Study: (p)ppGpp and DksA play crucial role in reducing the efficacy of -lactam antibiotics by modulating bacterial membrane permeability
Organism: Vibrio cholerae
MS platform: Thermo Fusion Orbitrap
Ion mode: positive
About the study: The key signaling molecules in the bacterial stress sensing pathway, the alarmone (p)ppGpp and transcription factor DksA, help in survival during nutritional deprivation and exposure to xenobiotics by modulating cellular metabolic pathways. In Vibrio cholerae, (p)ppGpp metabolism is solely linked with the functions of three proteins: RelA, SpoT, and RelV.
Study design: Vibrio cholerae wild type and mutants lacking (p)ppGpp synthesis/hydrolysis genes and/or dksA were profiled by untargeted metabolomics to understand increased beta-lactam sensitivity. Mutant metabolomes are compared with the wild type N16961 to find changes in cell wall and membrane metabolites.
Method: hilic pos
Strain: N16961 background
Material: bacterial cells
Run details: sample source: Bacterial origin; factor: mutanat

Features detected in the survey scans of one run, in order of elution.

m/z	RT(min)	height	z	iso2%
370.7199	7.90	5.2e3	-	-
426.6810	7.90	5.0e3	-	-
286.7767	7.93	9.0e3	-	-
194.1023	7.93	6.2e3	-	-
306.7872	7.93	4.5e3	-	-
246.1813	7.93	4.4e3	-	-
526.6377	7.93	4.4e3	-	-
71.0857	7.96	1.3e4	-	-
348.7591	7.96	1.1e4	-	-
432.7023	7.96	6.3e3	-	-
594.6593	7.96	5.0e3	-	-
518.7289	7.96	4.9e3	-	-
128.0707	7.96	4.8e3	-	-
252.8628	7.96	4.8e3	-	-
392.7671	7.96	4.4e3	-	-
308.7665	7.99	1.6e4	-	-
298.8136	7.99	1.3e4	-	-
332.8110	7.99	7.2e3	-	-
538.1626	7.99	5.2e3	-	-
306.2640	7.99	4.9e3	-	-
340.2596	7.99	4.3e3	-	-
72.0809	8.02	6.8e3	-	-
554.7058	8.02	6.8e3	-	-
494.7026	8.02	6.1e3	-	-
592.6615	8.02	5.2e3	-	-
235.1904	8.02	4.6e3	-	-
530.6793	8.02	4.5e3	-	-
140.1152	8.02	4.3e3	-	-
133.1336	8.05	8.5e3	-	-
195.1227	8.05	6.2e3	-	-
304.7428	8.05	6.2e3	-	-
466.6816	8.05	4.8e3	-	-
234.8339	8.07	1.3e4	-	-
372.7462	8.07	8.9e3	-	-
468.6790	8.07	4.9e3	-	-
430.7047	8.07	4.7e3	-	-
308.7846	8.07	4.2e3	-	-
115.0948	8.10	3.4e4	-	-
184.1444	8.10	7.9e3	-	-
473.2649	8.10	4.5e3	-	-
174.8960	8.13	1.9e4	-	-
271.1307	8.13	1.1e4	-	-
132.1020	8.13	7.7e3	-	-
358.7698	8.13	5.9e3	-	-
347.3158	8.13	4.7e3	-	-
315.2122	8.13	4.7e3	-	-
94.9297	8.16	3.8e4	-	-
442.6549	8.16	5.8e3	-	-
492.7053	8.16	5.8e3	-	-
302.7458	8.16	5.4e3	-	-
134.0635	8.16	4.9e3	-	-
556.7031	8.16	4.8e3	-	-
108.0557	8.16	4.3e3	-	-
415.2117	8.19	9.2e3	-	-
292.7979	8.19	8.2e3	-	-
608.6358	8.19	5.5e3	-	-
167.0485	8.19	4.6e3	-	-
203.2230	8.22	2.3e4	-	-
310.7639	8.22	1.3e4	-	-
142.1340	8.22	4.7e3	-	-
570.4578	8.22	4.6e3	-	-
75.0554	8.22	4.6e3	-	-
538.1629	8.22	4.2e3	-	-
360.7093	8.25	5.8e3	-	-
534.7029	8.25	5.2e3	-	-
508.6791	8.25	4.8e3	-	-
125.1074	8.25	4.6e3	-	-
334.8085	8.25	4.5e3	-	-
336.7878	8.28	4.6e3	-	-
312.7616	8.28	4.3e3	-	-
546.6534	8.31	7.1e3	-	-
456.6317	8.31	4.6e3	-	-
510.6767	8.34	5.5e3	-	-
444.6525	8.34	4.5e3	-	-
388.7200	8.34	4.4e3	-	-
282.2792	8.37	5.9e3	-	-
211.1918	8.37	5.4e3	-	-
544.6558	8.37	4.5e3	-	-
85.1013	8.40	2.6e4	-	-
212.8518	8.40	2.4e4	-	-
191.1278	8.40	4.8e3	-	-
198.8760	8.40	4.4e3	-	-
448.6762	8.40	4.4e3	-	-
484.2543	8.43	6.6e3	-	-
420.6731	8.43	6.1e3	-	-
520.6294	8.43	5.7e3	-	-
146.0812	8.43	5.3e3	-	-
255.2319	8.43	4.8e3	-	-
156.0768	8.49	1.0e4	-	-
276.2533	8.49	7.7e3	-	-
137.0459	8.49	4.5e3	-	-
102.0915	8.52	4.1e4	-	-
296.9572	8.52	1.7e4	-	-
280.9833	8.52	1.3e4	-	-
207.0506	8.52	1.1e4	-	-
298.9547	8.52	8.7e3	-	-
356.9132	8.52	8.2e3	-	-
354.9158	8.52	8.2e3	-	-
129.1023	8.52	6.6e3	-	-
185.0687	8.52	5.8e3	-	-
128.0707	8.55	1.6e4	-	-
99.0918	8.55	1.4e4	-	-
100.0758	8.55	1.0e4	-	-
223.0246	8.55	7.6e3	-	-
370.8899	8.55	6.6e3	-	-
282.9807	8.55	5.4e3	-	-
145.1336	8.55	5.2e3	-	-
125.1074	8.55	4.2e3	-	-
84.0809	8.58	3.2e4	-	-
189.1598	8.58	1.1e4	-	-
234.1337	8.58	4.9e3	-	-
200.1281	8.58	4.5e3	-	-
112.0870	8.61	1.5e4	-	-
213.0748	8.61	1.4e4	-	-
70.0653	8.61	1.2e4	-	-
203.0811	8.61	9.0e3	-	-
434.7466	8.61	7.2e3	-	-
122.0894	8.61	6.6e3	-	-
127.0979	8.64	4.0e4	-	-
129.1136	8.64	7.8e3	-	-
251.0307	8.64	6.4e3	-	-
146.0924	8.64	6.4e3	-	-
360.9780	8.64	6.3e3	-	-
248.2302	8.64	5.2e3	-	-
235.0568	8.64	4.7e3	-	-
128.0819	8.64	4.6e3	-	-
203.0855	8.67	8.9e3	-	-
232.1657	8.67	8.0e3	-	-
145.1085	8.67	7.2e3	-	-
236.8315	8.67	6.4e3	-	-
270.8287	8.69	5.8e3	-	-
508.6791	8.72	4.8e3	-	-
243.2319	8.75	4.5e3	-	-
382.2814	8.78	9.3e3	-	-
344.7432	8.78	8.5e3	-	-
228.8180	8.81	9.2e3	-	-
469.2772	8.81	6.6e3	-	-
346.7405	8.84	6.6e3	-	-
436.7442	8.84	4.8e3	-	-
542.6114	8.84	4.4e3	-	-
175.1329	8.87	1.0e4	-	-
360.7170	8.87	7.9e3	-	-
255.2431	8.87	6.8e3	-	-
116.0529	8.87	5.5e3	-	-
486.6505	8.87	4.4e3	-	-
392.2879	8.87	4.4e3	-	-
112.0506	8.90	7.8e3	-	-
273.2285	8.90	7.0e3	-	-
221.1537	8.90	4.5e3	-	-
288.7820	8.93	6.0e3	-	-
214.8499	8.96	7.1e3	-	-
532.5615	8.96	4.2e3	-	-
165.0509	8.99	2.8e4	-	-
96.9279	8.99	8.4e3	-	-
394.3469	8.99	6.6e3	-	-
364.3422	8.99	4.3e3	-	-
221.1384	9.02	6.0e3	-	-
315.2121	9.02	4.2e3	-	-
94.9297	9.05	4.2e4	-	-
181.0285	9.05	4.2e4	-	-
250.8079	9.05	1.4e4	-	-
408.7229	9.05	7.5e3	-	-
172.8514	9.05	6.2e3	-	-
482.4053	9.05	4.8e3	-	-
98.0714	9.05	4.3e3	-	-
596.7034	9.08	5.4e3	-	-
266.8392	9.08	4.8e3	-	-
408.7410	9.11	5.5e3	-	-
686.5633	9.11	4.4e3	-	-
482.6556	9.14	5.4e3	-	-
351.3300	9.14	5.4e3	-	-
209.1536	9.17	4.9e3	-	-
226.1590	9.17	4.8e3	-	-
382.7048	9.17	4.2e3	-	-
297.2285	9.20	2.4e4	1	-
283.2130	9.20	8.0e3	-	-
268.1041	9.20	6.3e3	-	-
611.1848	9.20	6.0e3	-	-
380.6724	9.23	4.4e3	-	-
384.6963	9.26	1.2e4	-	-
436.6470	9.26	5.0e3	-	-
456.6315	9.26	4.8e3	-	-
612.6773	9.26	4.2e3	-	-
223.0965	9.26	4.2e3	-	-
538.1626	9.29	5.4e3	-	-
382.6989	9.32	1.1e4	-	-
392.6516	9.32	4.8e3	-	-
500.6271	9.32	4.2e3	-	-
392.6577	9.34	4.8e3	-	-
176.0230	9.34	4.4e3	-	-
125.1074	9.37	5.5e3	-	-
454.6051	9.37	4.2e3	-	-
306.2720	9.40	4.3e3	-	-
314.7876	9.43	9.1e3	-	-
242.2843	9.43	7.5e3	-	-
104.0788	9.43	5.0e3	-	-
155.1431	9.43	4.7e3	-	-
586.6537	9.43	4.4e3	-	-
364.7330	9.46	8.5e3	-	-
374.7438	9.46	5.7e3	-	-
